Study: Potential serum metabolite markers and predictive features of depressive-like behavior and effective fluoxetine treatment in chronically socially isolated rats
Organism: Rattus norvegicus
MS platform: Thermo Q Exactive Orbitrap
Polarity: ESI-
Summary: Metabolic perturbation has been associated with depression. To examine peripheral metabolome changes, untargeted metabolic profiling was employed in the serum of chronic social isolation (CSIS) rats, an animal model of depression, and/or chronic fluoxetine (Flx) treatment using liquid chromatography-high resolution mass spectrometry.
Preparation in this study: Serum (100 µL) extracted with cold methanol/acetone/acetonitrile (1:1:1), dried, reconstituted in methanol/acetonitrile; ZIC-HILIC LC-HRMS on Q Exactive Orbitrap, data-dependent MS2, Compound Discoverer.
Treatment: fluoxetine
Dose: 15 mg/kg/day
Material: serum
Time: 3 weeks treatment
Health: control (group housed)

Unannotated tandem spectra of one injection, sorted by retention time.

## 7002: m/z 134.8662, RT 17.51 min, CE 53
134.8667	100
75.0088	10
109.1301	9
79.1127	8
62.0700	7

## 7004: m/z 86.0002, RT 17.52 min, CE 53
86.0003	100
67.0166	42
67.0125	35
78.9874	31

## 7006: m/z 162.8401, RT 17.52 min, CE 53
147.1876	100
132.6142	98
58.3611	97
50.2620	94
72.8197	89
55.5653	82

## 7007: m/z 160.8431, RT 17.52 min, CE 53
73.0295	100
91.9780	49
160.8434	45
91.9728	45
59.0135	37
95.0738	31
51.9925	26

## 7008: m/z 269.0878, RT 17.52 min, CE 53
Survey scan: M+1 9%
89.0251	100
91.9769	34
83.8659	28
56.9025	23

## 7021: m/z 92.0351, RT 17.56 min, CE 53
92.0353	100
57.5637	5

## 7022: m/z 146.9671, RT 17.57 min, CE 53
61.9883	100
89.0251	5
102.9502	3

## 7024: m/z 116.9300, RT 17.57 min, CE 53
99.9269	100
116.9296	53
73.0298	43
91.9745	24
71.0506	24

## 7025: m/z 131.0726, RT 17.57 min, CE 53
131.0726	100
85.0666	84
88.0844	51
109.1293	46
88.0198	46
112.9319	43

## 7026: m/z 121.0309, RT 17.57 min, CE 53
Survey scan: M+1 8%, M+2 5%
121.0307	100
68.7696	18
75.9839	17
84.5635	16
52.9828	16

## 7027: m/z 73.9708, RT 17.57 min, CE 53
72.2168	100

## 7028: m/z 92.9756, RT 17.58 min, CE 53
79.7321	100
78.6993	93
69.2045	89
84.2773	88

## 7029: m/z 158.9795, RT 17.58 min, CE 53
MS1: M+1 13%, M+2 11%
130.9850	100
102.9899	61
117.1375	46
133.8862	45

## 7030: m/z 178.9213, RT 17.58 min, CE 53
173.3344	100
74.0144	98
89.8613	93
56.1254	93
53.6784	88

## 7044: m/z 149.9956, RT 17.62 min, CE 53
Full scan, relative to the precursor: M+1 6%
110.5304	100
139.3285	92
136.1473	81
83.8374	71
57.4933	67

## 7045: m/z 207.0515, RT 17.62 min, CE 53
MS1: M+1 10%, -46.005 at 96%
122.9235	100
93.5306	89
62.4991	84
57.9748	79
74.1878	79
116.8925	78
66.1526	78
68.4261	73
50.0839	72

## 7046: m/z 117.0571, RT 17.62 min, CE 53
99.9269	100
73.0299	33
58.8742	23
62.6798	18
58.3897	15

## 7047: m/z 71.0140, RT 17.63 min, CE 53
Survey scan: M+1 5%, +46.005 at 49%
71.0138	100
57.9606	36

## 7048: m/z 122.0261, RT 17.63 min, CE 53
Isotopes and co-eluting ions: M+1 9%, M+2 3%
122.0259	100
94.0306	84
61.9884	63
87.9259	52
52.9804	51
55.0378	41

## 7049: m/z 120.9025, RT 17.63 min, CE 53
72.4980	100
76.1958	93
81.6594	92
66.8518	87
60.0503	83
60.5446	83
54.7252	82
70.7184	80
54.5520	66

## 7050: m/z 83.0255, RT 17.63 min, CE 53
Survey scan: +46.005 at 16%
83.0256	100
70.6573	56
65.7443	51

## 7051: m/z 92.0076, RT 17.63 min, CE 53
89.6364	100
74.7048	94

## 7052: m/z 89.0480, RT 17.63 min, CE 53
71.0140	100
87.0094	83

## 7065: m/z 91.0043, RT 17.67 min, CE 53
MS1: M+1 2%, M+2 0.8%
59.7578	100
66.1193	99
73.5703	91
62.8012	88
73.3356	88
76.2952	87
51.5457	85
54.0851	82
51.8887	77
59.8016	75

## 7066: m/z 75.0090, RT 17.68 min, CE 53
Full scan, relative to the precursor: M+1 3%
75.0090	100
56.2442	9
58.9359	9
65.8400	9

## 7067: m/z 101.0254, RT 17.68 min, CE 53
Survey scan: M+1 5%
101.0260	100
91.9745	86
59.0137	60
54.3416	45
57.2527	40

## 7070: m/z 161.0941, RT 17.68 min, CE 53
161.0943	100
73.0297	42
112.0763	24
66.9185	21
147.8916	20
61.9163	20

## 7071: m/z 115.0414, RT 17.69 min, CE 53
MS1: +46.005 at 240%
56.7825	100
58.2502	93

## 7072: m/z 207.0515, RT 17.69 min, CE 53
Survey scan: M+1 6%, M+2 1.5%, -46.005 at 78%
136.7473	100
83.2389	88
163.1033	84
94.7572	83
58.5062	75
80.4421	73

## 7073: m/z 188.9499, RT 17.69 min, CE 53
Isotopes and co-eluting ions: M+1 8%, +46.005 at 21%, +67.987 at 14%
99.0250	100
171.0556	94
86.7000	93
177.8286	93
97.3070	91
58.0965	88
162.3553	88
66.7413	80

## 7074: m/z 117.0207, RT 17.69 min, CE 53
99.9269	100
61.9693	26

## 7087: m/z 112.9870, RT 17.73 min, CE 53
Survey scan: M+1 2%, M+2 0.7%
68.9958	100
85.0301	7
61.3338	6
54.4509	5
53.6298	4

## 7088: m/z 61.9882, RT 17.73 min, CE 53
61.9883	100

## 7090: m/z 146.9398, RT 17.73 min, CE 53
61.9883	100
89.0251	11
87.9262	7
137.1079	4

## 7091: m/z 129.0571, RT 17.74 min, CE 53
84.9437	100
61.3794	73
71.1081	63
53.4068	62
61.4165	60
53.6317	50

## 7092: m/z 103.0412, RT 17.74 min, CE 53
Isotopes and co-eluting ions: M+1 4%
97.8983	100
79.8313	86
77.2199	84

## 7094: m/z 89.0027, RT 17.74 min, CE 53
71.0139	100
87.0093	66

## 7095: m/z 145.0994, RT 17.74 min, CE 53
145.0993	100
102.8538	92
58.2053	85
66.9348	80
52.1083	74

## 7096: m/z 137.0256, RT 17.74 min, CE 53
93.0352	100
137.0255	22
130.9027	15

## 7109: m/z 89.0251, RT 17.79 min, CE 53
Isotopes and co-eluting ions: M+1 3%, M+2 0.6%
89.0251	100
71.0140	3
87.0093	2

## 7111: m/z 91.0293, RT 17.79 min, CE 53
91.0294	100
88.0653	49
87.1304	44
61.2003	44
76.2869	37
79.6515	35

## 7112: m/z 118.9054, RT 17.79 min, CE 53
107.9241	100
110.2145	99
103.3055	96
74.7282	88

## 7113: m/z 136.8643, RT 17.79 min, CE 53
93.0355	100
136.8641	97
91.9757	35
75.8748	26
68.9137	24

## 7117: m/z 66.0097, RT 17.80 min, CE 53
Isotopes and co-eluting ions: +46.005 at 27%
66.0098	100
57.3749	8

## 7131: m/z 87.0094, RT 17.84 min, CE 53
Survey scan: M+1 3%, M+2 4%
87.0094	100
63.4835	20
53.1318	19
54.3539	18
58.5224	18
50.8817	17

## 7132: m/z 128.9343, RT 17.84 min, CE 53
84.9438	100
116.6792	38
91.8520	37
126.1580	34
54.3101	32
54.9373	31
62.6255	28

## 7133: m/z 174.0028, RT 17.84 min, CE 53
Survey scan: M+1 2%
61.9883	100
91.1011	6
89.0246	6
84.0257	6
85.0711	5

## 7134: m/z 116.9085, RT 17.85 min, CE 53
99.9269	100
71.0504	27
87.6572	20
83.8030	18

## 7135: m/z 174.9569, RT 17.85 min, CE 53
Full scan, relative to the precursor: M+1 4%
118.9678	100
146.9627	61
90.9722	34
104.8585	27
61.9880	23
75.0527	23

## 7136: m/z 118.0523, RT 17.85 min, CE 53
74.0248	100
91.9757	40
100.0198	39
80.4657	39
89.5461	37
83.3799	36
55.3112	35
59.7867	34
51.6091	31

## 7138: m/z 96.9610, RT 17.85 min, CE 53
96.9611	100
78.9594	55
79.9579	34
53.9446	10

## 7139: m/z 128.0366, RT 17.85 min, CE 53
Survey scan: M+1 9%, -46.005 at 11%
128.0367	100
71.6757	44
91.9753	41
76.9042	40
55.7749	38
102.4681	36
72.6297	35
60.6290	35
57.1112	32
74.6320	32

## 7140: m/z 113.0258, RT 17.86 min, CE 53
68.9957	100
57.1914	6
58.1682	6

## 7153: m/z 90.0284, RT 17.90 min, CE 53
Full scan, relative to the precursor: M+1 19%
90.0284	100
63.8788	4
71.3883	3
52.6217	3
52.8589	3
50.2200	3

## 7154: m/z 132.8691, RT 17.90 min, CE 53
132.8691	100
130.9187	8
70.3755	7
57.0150	7

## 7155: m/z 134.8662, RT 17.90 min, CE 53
134.8668	100
127.7134	10
56.8326	10
93.4480	9
100.2280	9
75.0095	9
96.2697	9
97.6449	8
74.6309	8
51.8757	7

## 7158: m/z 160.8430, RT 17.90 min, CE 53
160.8432	100
73.0296	79
59.0136	77
116.9396	48
128.1281	41
67.0245	40
131.1658	39
77.0593	37

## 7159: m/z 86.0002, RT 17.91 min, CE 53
86.0003	100
66.6489	43
71.0282	41
71.7263	41
56.2015	39
57.2914	39
57.3353	35

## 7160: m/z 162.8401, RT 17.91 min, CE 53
162.8401	100
154.6796	75
152.5621	66
115.4817	61
89.2754	60
90.9058	59
89.1368	56
72.1385	56
99.6023	56
59.3561	54

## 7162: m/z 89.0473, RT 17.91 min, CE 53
71.0139	100
87.0094	42
